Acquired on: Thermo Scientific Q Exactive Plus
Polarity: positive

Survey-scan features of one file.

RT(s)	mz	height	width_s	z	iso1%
646	480.4929	4.4e5	3	-	-
647	442.3157	1.8e6	3	1	26
647	371.2577	1.4e6	3	1	25
647	389.2681	6.6e5	4	-	-
647	407.2787	4.9e5	3	-	-
648	615.3772	1.0e6	5	2	40
648	629.3842	5.5e5	4	3	107
648	623.7083	5.1e5	4	3	87
648	496.1088	5.0e5	4	-	-
648	489.2984	4.5e5	4	-	-
648	502.9191	4.4e5	4	-	-
649	628.1465	2.6e6	4	-	-
649	627.8956	2.2e6	4	2	95
649	506.1241	2.1e6	4	-	-
649	635.0594	1.8e6	4	3	98
649	505.9234	1.7e6	4	-	-
649	506.3246	1.6e6	4	-	-
649	609.6286	1.5e6	5	-	-
649	609.3781	1.5e6	4	2	70
649	623.8900	9.7e5	4	-	-
649	628.6479	9.5e5	4	-	-
649	619.6335	9.2e5	4	-	-
649	623.6394	8.5e5	4	2	90
649	611.1200	8.4e5	4	2	37
649	480.8031	8.4e5	4	2	42
649	506.5251	7.9e5	3	-	-
649	619.3834	7.6e5	4	2	94
649	408.2894	7.5e5	4	-	-
649	615.1260	7.4e5	4	2	87
649	610.3673	7.2e5	5	3	88
649	610.8689	6.3e5	4	2	112
649	502.7187	6.2e5	4	-	-
649	481.0540	6.1e5	3	-	-
649	492.5030	6.1e5	4	-	-
649	614.3374	6.0e5	7	2	61
649	489.0975	5.9e5	4	-	-
649	605.3728	5.6e5	5	-	-
649	502.5180	5.6e5	4	-	-
649	492.3013	5.4e5	3	-	-
649	610.1304	5.4e5	5	-	-
649	488.8968	5.2e5	4	-	-
649	605.1212	4.9e5	6	2	72
649	495.9085	4.8e5	4	-	-
649	492.7033	4.8e5	4	-	-
649	495.7075	4.6e5	4	1	22
649	499.3133	4.5e5	4	1	47
650	651.3735	3.2e6	4	2	64
650	585.3346	1.3e6	6	2	57
650	642.8603	1.1e6	5	2	58
650	634.3465	6.7e5	4	2	60
650	287.0548	2.5e6	5	1	16
650	514.9294	2.4e6	4	-	-
650	514.7288	2.0e6	3	-	-
650	639.1533	1.8e6	4	2	39
650	515.1298	1.7e6	4	-	-
650	638.9025	1.6e6	4	2	91
650	515.3305	1.0e6	4	-	-
650	511.5242	8.3e5	3	-	-
650	501.3081	7.7e5	4	-	-
650	634.8967	7.4e5	4	-	-
650	630.6401	7.2e5	4	2	40
650	508.1189	7.2e5	3	1	38
650	504.7134	6.4e5	4	-	-
650	630.3890	6.4e5	4	2	89
650	626.1328	6.3e5	4	2	99
650	634.6457	5.9e5	4	2	92
650	511.3235	5.9e5	3	-	-
650	501.5088	5.8e5	5	-	-
650	501.1074	5.7e5	4	-	-
650	497.7023	5.7e5	4	-	-
650	621.8755	5.6e5	4	2	108
650	504.5127	5.2e5	4	-	-
650	511.7249	5.0e5	4	-	-
650	507.9181	4.8e5	3	-	-
651	649.7350	1.5e6	3	3	84
651	491.8099	1.2e6	3	2	55
651	620.6351	1.2e6	6	-	-
651	492.0607	9.1e5	3	-	-
651	620.8861	8.4e5	5	-	-
651	626.3835	8.4e5	4	-	-
651	622.1268	7.9e5	4	2	47
651	497.9030	6.6e5	4	-	-
651	625.0439	6.1e5	6	3	112
651	498.1036	6.0e5	4	-	-
651	644.0596	4.6e5	4	3	109
651	638.3876	4.5e5	7	3	76
653	673.3868	2.6e6	5	2	72
653	523.7346	2.5e6	3	-	-
653	250.1121	2.3e6	4	1	11
653	523.9353	2.2e6	3	-	-
653	523.5339	2.2e6	3	-	-
653	650.1599	1.6e6	3	-	-
653	649.9089	1.2e6	3	2	103
653	631.6418	9.8e5	6	2	43
653	524.1358	8.6e5	4	-	-
653	631.3910	8.1e5	6	2	88
653	510.1136	7.8e5	4	-	-
653	645.9037	7.6e5	3	-	-
653	506.7083	7.1e5	3	-	-
653	520.3295	6.9e5	4	-	-
